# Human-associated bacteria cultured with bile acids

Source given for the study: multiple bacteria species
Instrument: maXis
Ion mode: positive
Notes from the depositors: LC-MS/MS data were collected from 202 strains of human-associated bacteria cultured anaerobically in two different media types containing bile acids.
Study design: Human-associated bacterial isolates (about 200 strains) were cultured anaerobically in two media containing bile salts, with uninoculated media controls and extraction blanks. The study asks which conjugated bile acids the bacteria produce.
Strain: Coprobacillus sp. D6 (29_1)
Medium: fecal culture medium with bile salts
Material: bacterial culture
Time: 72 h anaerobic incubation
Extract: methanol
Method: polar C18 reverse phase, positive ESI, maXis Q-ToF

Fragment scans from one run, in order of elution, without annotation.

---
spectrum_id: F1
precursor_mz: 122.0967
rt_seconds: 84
mass_to_charge: [105.070, 103.054, 105.045, 77.039, 79.056, 95.052, 104.059, 78.047, 102.045, 120.084, 80.056, 91.055, 106.073, 93.069, 97.078]
int: [100, 64, 35, 33, 28, 20, 12, 11, 10, 10, 9, 9, 8, 7, 5]

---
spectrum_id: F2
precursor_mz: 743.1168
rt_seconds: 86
mass_to_charge: [622.027, 122.098, 105.070, 623.040, 705.976, 624.030, 332.072, 419.021, 545.471, 458.929, 501.216, 103.055, 186.107, 336.133, 545.098, 621.801, 248.038, 337.023, 394.967, 412.103, 627.061, 189.084, 288.033, 448.173]
int: [100, 35, 30, 14, 7, 7, 7, 6, 6, 5, 5, 5, 5, 4, 4, 4, 4, 4, 4, 4, 4, 4, 4, 4]

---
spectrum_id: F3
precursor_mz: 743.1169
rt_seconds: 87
mass_to_charge: [622.028, 105.071, 623.038, 122.096, 438.203, 102.960, 527.438]
int: [100, 18, 16, 5, 5, 5, 4]

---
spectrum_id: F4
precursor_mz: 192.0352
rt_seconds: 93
mass_to_charge: [135.044, 107.050, 188.924, 98.989, 180.908, 163.059, 151.065, 88.042, 108.050, 136.050, 168.918, 86.991, 88.980, 105.955, 149.048, 154.940, 121.989, 132.019, 137.076, 148.077, 152.002, 83.943, 144.997, 134.063, 165.070, 146.056, 100.015]
int: [100, 30, 17, 10, 10, 9, 9, 8, 8, 8, 7, 7, 7, 7, 7, 7, 7, 7, 7, 7, 7, 6, 6, 6, 6, 5, 4]

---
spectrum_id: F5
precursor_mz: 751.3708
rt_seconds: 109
mass_to_charge: [751.376, 301.183, 129.053, 244.171, 405.924, 346.865, 385.383, 205.099, 477.161, 477.990, 597.483, 380.155, 638.930, 283.092, 523.015, 353.134, 544.443, 284.153, 371.122, 492.023, 518.003, 134.061, 148.054, 469.287, 245.161, 322.150, 365.116, 372.235, 444.882, 190.101, 466.922, 248.025, 427.314, 249.121, 367.169, 508.192]
int: [100, 33, 32, 23, 19, 18, 18, 15, 14, 14, 14, 13, 13, 13, 13, 13, 12, 12, 12, 12, 12, 12, 12, 11, 11, 11, 11, 10, 10, 10, 10, 10, 10, 10, 10, 10]

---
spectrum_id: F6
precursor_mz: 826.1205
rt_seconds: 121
mass_to_charge: [622.028, 188.069, 623.034, 205.097, 206.100, 540.016, 190.078, 280.116, 486.827, 189.071]
int: [100, 29, 18, 13, 9, 7, 6, 5, 4, 4]

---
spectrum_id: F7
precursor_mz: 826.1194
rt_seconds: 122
mass_to_charge: [622.029, 188.071, 205.097, 623.032]
int: [100, 27, 18, 15]

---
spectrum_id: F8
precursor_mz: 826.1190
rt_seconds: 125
mass_to_charge: [622.029, 188.071, 205.098, 623.034]
int: [100, 36, 11, 10]

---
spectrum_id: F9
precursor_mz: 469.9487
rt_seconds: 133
mass_to_charge: [110.073, 116.073, 231.122, 86.098, 127.085, 185.162, 129.102, 238.165, 279.131, 194.129, 218.111, 169.097, 171.112, 372.187, 266.120, 226.117, 120.079, 152.058, 246.168, 195.078, 115.088, 141.102, 186.120, 315.131, 159.075, 429.783, 155.122, 130.106, 137.066, 209.091, 351.178, 401.139, 449.330, 365.872, 172.080, 364.264]
int: [100, 98, 75, 41, 40, 37, 35, 35, 32, 28, 27, 26, 26, 25, 24, 23, 22, 22, 22, 21, 21, 21, 21, 21, 20, 20, 19, 18, 18, 18, 17, 17, 17, 17, 17, 17]

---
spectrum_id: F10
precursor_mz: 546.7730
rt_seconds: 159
mass_to_charge: [188.071, 205.096, 129.103, 159.093, 183.149, 211.143, 189.075, 415.237, 384.188, 318.182, 86.098, 146.061, 529.265, 325.660, 511.237, 157.097, 462.237, 171.079, 207.103]
int: [100, 41, 22, 20, 19, 17, 14, 9, 7, 7, 7, 7, 7, 6, 6, 6, 5, 4, 4]

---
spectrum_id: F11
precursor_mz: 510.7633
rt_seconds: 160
mass_to_charge: [188.070, 146.060, 86.095, 159.093, 129.104, 84.082, 457.247, 183.153, 189.074, 404.193, 205.098, 255.152, 476.277, 116.069, 399.889, 222.141, 273.153, 474.728, 170.058, 233.127, 320.167, 471.165, 245.116, 164.042, 246.116, 312.664, 481.220, 225.197, 227.105, 325.183, 373.199, 404.227, 176.123, 180.106, 207.107, 151.055]
int: [100, 50, 47, 39, 33, 30, 24, 22, 20, 20, 19, 17, 17, 14, 13, 13, 13, 13, 13, 13, 12, 12, 12, 12, 12, 12, 12, 11, 11, 11, 11, 11, 11, 11, 10, 10]

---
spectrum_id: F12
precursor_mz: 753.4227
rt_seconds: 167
mass_to_charge: [344.182, 215.140, 588.302, 653.369, 638.349, 171.108, 387.241, 491.251, 635.351, 453.245, 659.330, 326.168, 226.119, 426.245, 647.355, 230.120, 245.141, 227.104, 268.165, 751.363, 519.286, 316.180, 592.340, 271.105, 540.280, 183.148, 299.153, 466.245, 636.337, 369.217, 155.080, 340.169, 539.788, 654.369, 342.164, 552.302]
int: [100, 48, 44, 29, 19, 17, 17, 12, 11, 11, 11, 10, 10, 9, 9, 9, 8, 8, 7, 7, 7, 7, 7, 7, 7, 6, 6, 6, 6, 6, 6, 6, 6, 6, 6, 6]

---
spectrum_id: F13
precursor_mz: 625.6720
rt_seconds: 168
mass_to_charge: [622.029, 623.032, 540.007, 624.033]
int: [100, 34, 12, 7]

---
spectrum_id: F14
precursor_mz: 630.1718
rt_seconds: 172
mass_to_charge: [303.085, 331.102, 476.117, 487.127, 85.029, 153.020, 120.078, 401.074, 304.090, 341.040, 326.079, 219.140, 332.099, 521.097, 325.069, 177.054, 477.117, 410.188, 129.053, 503.082, 110.065, 369.036, 377.052, 484.117, 230.119, 213.031, 245.032, 485.070, 217.130, 325.201, 431.056, 275.036, 369.141, 485.128, 517.581, 348.007]
int: [100, 47, 43, 24, 21, 17, 16, 15, 15, 15, 14, 13, 11, 11, 11, 11, 9, 9, 9, 9, 8, 8, 8, 8, 8, 7, 7, 7, 7, 7, 7, 6, 6, 6, 6, 6]

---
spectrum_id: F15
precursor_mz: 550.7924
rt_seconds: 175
mass_to_charge: [230.112, 337.225, 235.142, 136.075, 365.215, 217.135, 120.081, 188.073, 360.195, 183.151, 231.115, 245.129, 269.170, 263.134, 399.205, 509.995, 137.076, 284.091, 374.779, 261.131, 398.171, 251.109, 195.080, 186.171, 396.688, 493.208, 133.062, 431.930, 224.136, 235.093, 197.127, 367.152, 171.152, 323.166, 417.045, 435.306]
int: [100, 44, 41, 31, 30, 25, 19, 18, 17, 14, 14, 14, 14, 14, 14, 13, 12, 12, 12, 11, 11, 11, 10, 10, 10, 10, 10, 10, 9, 9, 9, 9, 9, 9, 9, 9]

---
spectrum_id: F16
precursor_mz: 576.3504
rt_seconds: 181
mass_to_charge: [404.728, 86.096, 231.174, 183.153, 211.142, 447.275, 302.153, 405.226, 185.162, 517.814, 213.083, 564.311, 497.910, 391.235, 467.281, 484.445, 184.150, 199.175, 461.766, 432.293, 423.662, 194.094, 267.010, 206.104, 504.302, 282.129, 457.941, 540.311, 426.503, 447.708, 405.727, 437.212, 447.774, 449.428, 188.070, 395.140]
int: [100, 81, 78, 49, 47, 40, 36, 33, 25, 25, 23, 18, 18, 18, 17, 17, 16, 16, 16, 16, 15, 15, 15, 15, 15, 14, 14, 14, 14, 14, 13, 13, 13, 13, 13, 13]

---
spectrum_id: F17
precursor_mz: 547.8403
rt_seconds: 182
mass_to_charge: [376.211, 231.169, 362.212, 376.717, 313.695, 433.261, 377.217, 489.802, 336.202, 433.162, 205.034, 183.152, 240.158, 211.137, 489.298, 314.197, 324.232, 221.088, 362.725, 342.185, 86.096, 263.137, 435.657, 216.983, 424.204, 367.709, 314.069, 487.110, 356.122, 167.115, 307.850, 419.658, 507.300, 136.080, 184.152, 197.133]
int: [100, 53, 44, 41, 40, 35, 30, 30, 28, 24, 23, 22, 22, 21, 21, 21, 20, 19, 19, 17, 17, 15, 15, 15, 15, 14, 14, 14, 14, 13, 13, 13, 13, 13, 13, 13]

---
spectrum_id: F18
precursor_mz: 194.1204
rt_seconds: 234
mass_to_charge: [135.043, 107.049, 136.049, 194.119, 132.908, 84.961, 142.976, 150.972, 154.942, 153.949, 176.066, 103.052, 123.015, 170.917, 160.086, 128.940, 178.957, 141.967, 148.074]
int: [100, 66, 18, 13, 13, 12, 12, 11, 10, 9, 9, 8, 8, 8, 7, 7, 7, 7, 5]

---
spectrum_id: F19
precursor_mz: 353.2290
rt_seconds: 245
mass_to_charge: [353.228, 198.138, 212.082, 79.054, 317.208, 297.994, 322.121, 193.142, 246.921, 309.957, 267.037, 272.895, 293.218, 272.154, 210.936, 211.024, 212.992, 314.368, 123.116, 126.053, 171.114, 201.086, 227.012, 235.083, 303.299, 223.023, 238.952, 288.119, 318.993, 160.121, 313.842, 178.080, 225.129, 195.033, 254.060, 133.095]
int: [100, 10, 10, 9, 9, 9, 9, 8, 8, 8, 8, 8, 8, 8, 7, 7, 7, 7, 7, 7, 7, 7, 7, 7, 7, 6, 6, 6, 6, 6, 6, 6, 6, 6, 6, 5]

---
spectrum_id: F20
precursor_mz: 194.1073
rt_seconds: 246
mass_to_charge: [135.045, 107.049, 136.048, 81.073, 177.130, 91.058, 154.941, 170.912, 192.106, 185.042, 173.009, 150.900, 136.932]
int: [100, 16, 9, 7, 5, 5, 5, 5, 5, 4, 4, 4, 4]

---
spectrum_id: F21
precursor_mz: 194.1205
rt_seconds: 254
mass_to_charge: [135.043, 136.931, 107.049, 147.084, 124.996, 115.052, 133.971, 107.960, 180.926, 194.118, 154.941, 158.966, 192.127, 103.957, 150.931, 96.996, 188.925, 190.869, 84.958, 105.067, 109.899, 124.111, 183.908, 170.915]
int: [100, 14, 13, 12, 11, 9, 9, 8, 8, 8, 8, 7, 7, 7, 7, 6, 6, 6, 6, 6, 6, 6, 6, 5]

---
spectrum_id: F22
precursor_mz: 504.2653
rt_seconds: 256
mass_to_charge: [504.264, 486.258, 422.520, 290.131, 446.544, 382.789, 254.146, 207.022, 353.251, 487.263, 318.944, 318.283, 333.888, 488.251, 502.224, 102.057, 386.842, 153.033, 296.908, 344.108, 352.133, 412.229, 179.993, 264.978, 450.238, 358.780, 364.901, 424.256, 457.315, 458.255, 249.911, 397.137, 209.961, 248.864, 476.767, 121.065]
int: [100, 31, 7, 6, 6, 6, 5, 5, 5, 5, 5, 5, 4, 4, 4, 4, 4, 4, 4, 4, 4, 4, 4, 4, 4, 4, 4, 4, 4, 4, 4, 4, 4, 4, 4, 3]

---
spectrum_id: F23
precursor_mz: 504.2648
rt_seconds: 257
mass_to_charge: [504.262, 486.252, 402.364, 292.967, 442.257, 180.096, 288.819, 311.197, 424.257, 134.028, 337.043, 329.203, 329.949, 258.246, 347.209, 354.249, 368.829, 388.827, 225.009, 426.215, 481.257, 215.992, 275.848, 370.880, 321.129, 356.802, 390.822, 425.198, 438.971, 466.200, 470.243, 236.111, 340.990, 407.166, 460.250, 364.165]
int: [100, 18, 17, 15, 15, 13, 12, 12, 12, 12, 11, 10, 10, 9, 9, 9, 9, 9, 9, 9, 9, 8, 8, 8, 8, 8, 8, 8, 8, 7, 7, 7, 7, 7, 7, 6]

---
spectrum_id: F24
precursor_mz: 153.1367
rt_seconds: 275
mass_to_charge: [153.139, 136.935, 113.999, 105.077, 112.101, 109.077, 138.027, 92.899, 97.047, 113.985, 140.954, 90.902, 95.086]
int: [100, 19, 18, 16, 14, 13, 11, 11, 11, 11, 11, 10, 8]

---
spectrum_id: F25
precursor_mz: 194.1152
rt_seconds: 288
mass_to_charge: [135.044, 107.048, 194.119, 172.949, 133.063, 188.928, 146.942, 84.961, 176.004, 134.057, 151.969, 87.034, 113.906, 140.989, 192.099, 190.963, 93.069, 96.937, 122.060]
int: [100, 34, 10, 8, 7, 7, 6, 6, 6, 5, 5, 5, 5, 5, 5, 5, 4, 4, 4]

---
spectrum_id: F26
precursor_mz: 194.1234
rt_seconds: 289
mass_to_charge: [135.044, 107.049, 136.930, 118.919, 108.054, 145.900, 146.060, 107.087, 147.969, 110.938, 185.924, 116.930, 102.971, 131.005, 187.056, 109.943, 121.031, 105.068, 137.097, 188.923, 133.963]
int: [100, 60, 12, 10, 8, 8, 8, 7, 7, 7, 6, 6, 6, 6, 6, 6, 6, 5, 5, 5, 5]

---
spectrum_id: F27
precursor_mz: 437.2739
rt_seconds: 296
mass_to_charge: [355.265, 409.182, 356.264, 427.193, 407.172, 428.194, 410.182, 213.165, 434.288, 425.187, 389.161, 435.277, 285.183, 95.085, 300.211, 357.269, 408.174, 429.203, 181.120, 292.173, 411.202, 293.105, 251.185, 159.118, 228.187, 282.238, 355.220, 426.184, 161.130, 163.136, 188.156, 299.073, 201.132, 223.147, 158.113, 333.134]
int: [100, 62, 47, 38, 17, 14, 13, 11, 10, 9, 8, 8, 8, 8, 8, 7, 7, 7, 6, 6, 6, 6, 5, 5, 5, 5, 5, 5, 5, 5, 5, 5, 4, 4, 4, 4]

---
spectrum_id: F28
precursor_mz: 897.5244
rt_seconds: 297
mass_to_charge: [489.237, 491.234, 453.256, 490.238, 492.242, 355.258, 313.272, 432.274, 431.283, 455.215, 897.515, 454.265, 465.256, 651.404, 856.556, 660.409, 121.087, 80.947]
int: [100, 34, 23, 22, 15, 12, 11, 8, 7, 7, 5, 5, 5, 4, 4, 4, 4, 4]

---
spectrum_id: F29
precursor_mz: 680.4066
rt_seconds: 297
mass_to_charge: [355.262, 373.274, 356.264, 374.277, 465.245, 437.784, 651.883, 428.269, 545.208, 447.242, 456.230, 614.834, 546.221, 419.263, 632.397, 537.596, 216.090, 624.925, 245.156, 411.258, 433.281, 623.895, 625.924, 651.382, 503.189, 86.102, 437.408, 417.086, 652.354, 340.184, 420.259, 467.745, 117.070, 632.910]
int: [100, 53, 31, 13, 11, 10, 10, 10, 10, 9, 7, 6, 6, 6, 5, 5, 5, 5, 5, 5, 5, 5, 5, 5, 5, 4, 4, 4, 4, 4, 4, 4, 4, 4]

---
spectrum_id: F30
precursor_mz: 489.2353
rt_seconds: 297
mass_to_charge: [431.275, 465.250, 447.236, 453.256, 483.268, 355.262, 432.279, 433.240, 489.234, 393.211, 434.243, 80.948, 411.223, 412.213, 429.235, 263.054, 157.109, 315.067, 448.243, 209.133, 230.086, 447.753, 472.281, 360.170, 375.182, 395.200, 81.053, 151.109, 429.725, 467.250, 224.919, 391.196, 321.248, 254.200, 405.026, 456.245]
int: [100, 93, 49, 36, 30, 27, 25, 21, 19, 17, 16, 15, 14, 13, 13, 13, 11, 11, 10, 10, 10, 10, 10, 9, 9, 9, 8, 8, 8, 8, 8, 8, 7, 7, 7, 7]

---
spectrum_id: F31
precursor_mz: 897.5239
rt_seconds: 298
mass_to_charge: [489.237, 491.232, 432.278, 855.522, 355.257, 490.232, 80.949, 356.255, 431.267, 688.336, 453.256, 856.530, 492.231, 744.614, 84.087, 724.824, 750.753, 731.325, 688.666, 495.239, 311.847, 437.215, 453.186, 506.305, 84.045, 529.247, 82.946, 574.004, 637.310, 665.899, 727.554, 133.059, 462.297, 659.867, 742.816, 691.352]
int: [100, 44, 15, 14, 13, 12, 9, 9, 8, 8, 7, 7, 7, 6, 6, 6, 6, 6, 6, 6, 5, 5, 5, 5, 5, 5, 5, 5, 5, 5, 5, 5, 5, 5, 5, 5]

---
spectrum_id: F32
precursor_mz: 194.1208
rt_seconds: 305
mass_to_charge: [135.044, 107.048, 136.044, 92.898, 108.052, 103.053, 162.936, 123.963, 190.964, 136.933, 121.048, 129.946, 180.909, 118.943, 150.941, 178.926, 95.083, 160.910, 188.954, 123.094, 151.943, 131.929, 187.930]
int: [100, 51, 11, 11, 11, 11, 9, 8, 7, 7, 7, 7, 7, 6, 6, 6, 5, 5, 5, 5, 5, 4, 4]

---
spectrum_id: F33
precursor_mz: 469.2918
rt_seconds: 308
mass_to_charge: [397.285, 392.381, 129.969, 273.009, 320.890, 419.789, 380.399, 423.822, 356.813, 288.832, 398.160, 415.192, 188.915, 239.927, 438.166, 331.223, 455.083, 129.102, 304.128, 431.241, 431.277, 139.887, 413.239, 416.347, 314.211, 187.112, 292.886, 295.064, 403.148, 318.934, 414.306, 242.924, 415.502, 454.287, 197.131, 363.229]
int: [100, 82, 62, 52, 52, 52, 51, 49, 47, 44, 43, 43, 42, 39, 39, 38, 38, 37, 37, 37, 37, 36, 36, 35, 34, 33, 33, 33, 33, 32, 32, 31, 31, 30, 29, 29]

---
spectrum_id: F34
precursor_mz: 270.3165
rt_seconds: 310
mass_to_charge: [270.318, 186.219, 84.960, 170.911, 200.859, 79.051, 157.937, 169.058, 199.097, 213.052, 227.942, 128.950, 92.058, 171.117, 112.973, 102.131, 222.914, 152.055, 188.998, 124.119, 185.878, 209.870, 213.008, 160.085, 165.010, 237.099, 200.883, 164.080, 206.892, 210.948, 259.103, 179.878, 187.215, 172.987, 123.945, 180.904]
int: [100, 53, 27, 21, 15, 14, 13, 12, 12, 12, 12, 11, 11, 11, 11, 10, 10, 10, 10, 10, 10, 10, 10, 9, 9, 9, 9, 9, 8, 8, 8, 8, 8, 8, 8, 7]

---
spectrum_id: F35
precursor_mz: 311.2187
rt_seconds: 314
mass_to_charge: [311.219, 209.123, 165.057, 266.948, 151.030, 293.909, 262.901, 143.996, 195.242, 280.124, 206.941, 184.072, 186.919, 233.021, 103.073, 223.881, 136.934, 268.122, 191.103, 234.993, 267.924, 270.897, 133.015, 209.074, 211.042, 224.912, 90.904]
int: [100, 22, 14, 13, 13, 13, 12, 12, 11, 11, 10, 10, 9, 9, 9, 9, 8, 8, 8, 8, 8, 8, 7, 7, 7, 6, 6]

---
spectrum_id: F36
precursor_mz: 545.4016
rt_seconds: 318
mass_to_charge: [545.405, 316.853, 420.150, 381.438, 414.747, 178.003, 277.915, 188.920, 319.086, 282.928, 213.046, 375.166, 257.011, 406.824, 155.004, 354.085, 445.192, 166.863, 308.964, 434.768, 487.072, 317.285, 337.873, 244.103, 352.260, 394.081, 187.026, 300.877, 356.965, 411.978, 254.895, 267.882, 307.006, 190.972, 335.129, 379.900]
int: [100, 13, 11, 10, 9, 9, 9, 9, 8, 8, 8, 7, 7, 7, 7, 7, 7, 7, 7, 7, 7, 7, 7, 7, 7, 7, 6, 6, 6, 6, 6, 6, 6, 6, 6, 6]

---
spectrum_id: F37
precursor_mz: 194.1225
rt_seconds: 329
mass_to_charge: [107.050, 135.045, 136.049, 92.899, 118.918, 99.945, 137.094, 163.060, 166.859, 129.005, 140.986, 152.927, 188.919, 151.026, 80.059, 108.957, 177.911, 100.936, 121.985, 124.051]
int: [100, 83, 16, 13, 10, 9, 9, 9, 9, 9, 9, 7, 7, 7, 7, 7, 6, 6, 6, 6]

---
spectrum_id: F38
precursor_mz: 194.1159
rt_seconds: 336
mass_to_charge: [135.044, 107.049, 194.118, 108.053, 136.049, 113.936, 146.954, 179.080, 79.053, 90.903, 134.923, 186.936, 102.927, 85.029, 107.029, 192.106, 81.070, 178.921]
int: [100, 21, 15, 9, 8, 6, 6, 6, 6, 5, 5, 5, 5, 4, 4, 4, 4, 4]

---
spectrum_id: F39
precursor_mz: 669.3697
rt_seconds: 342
mass_to_charge: [669.370, 413.264, 159.123, 536.977, 515.970, 564.666, 227.100, 625.362, 224.092, 481.279, 622.044, 500.233, 239.193, 452.751, 352.156, 496.118, 634.135, 523.958, 443.846, 99.044, 173.047, 366.033, 414.677, 579.303, 601.425, 206.053, 210.086, 473.734, 589.169, 442.089, 262.935, 644.967, 584.755, 243.084, 392.985, 558.016]
int: [100, 19, 15, 14, 13, 12, 10, 10, 10, 10, 10, 10, 10, 10, 9, 9, 9, 8, 8, 8, 8, 8, 8, 8, 8, 8, 8, 8, 8, 7, 7, 7, 7, 7, 7, 7]

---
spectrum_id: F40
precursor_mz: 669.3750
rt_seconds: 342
mass_to_charge: [669.369, 256.042, 451.046, 305.218, 296.175, 577.405, 579.275, 597.314, 544.090, 456.891, 571.214, 337.184, 99.988, 115.958, 116.919, 302.953, 597.144, 348.808, 550.189, 496.001, 404.033, 421.663, 550.775, 227.173, 527.010, 567.134, 455.720, 538.841, 399.000, 408.858, 414.702, 120.999, 507.667, 497.752, 578.627, 583.173]
int: [100, 7, 7, 6, 6, 6, 6, 6, 6, 6, 6, 6, 5, 5, 5, 5, 5, 5, 5, 5, 5, 5, 5, 5, 5, 5, 4, 4, 4, 4, 4, 4, 4, 4, 4, 4]
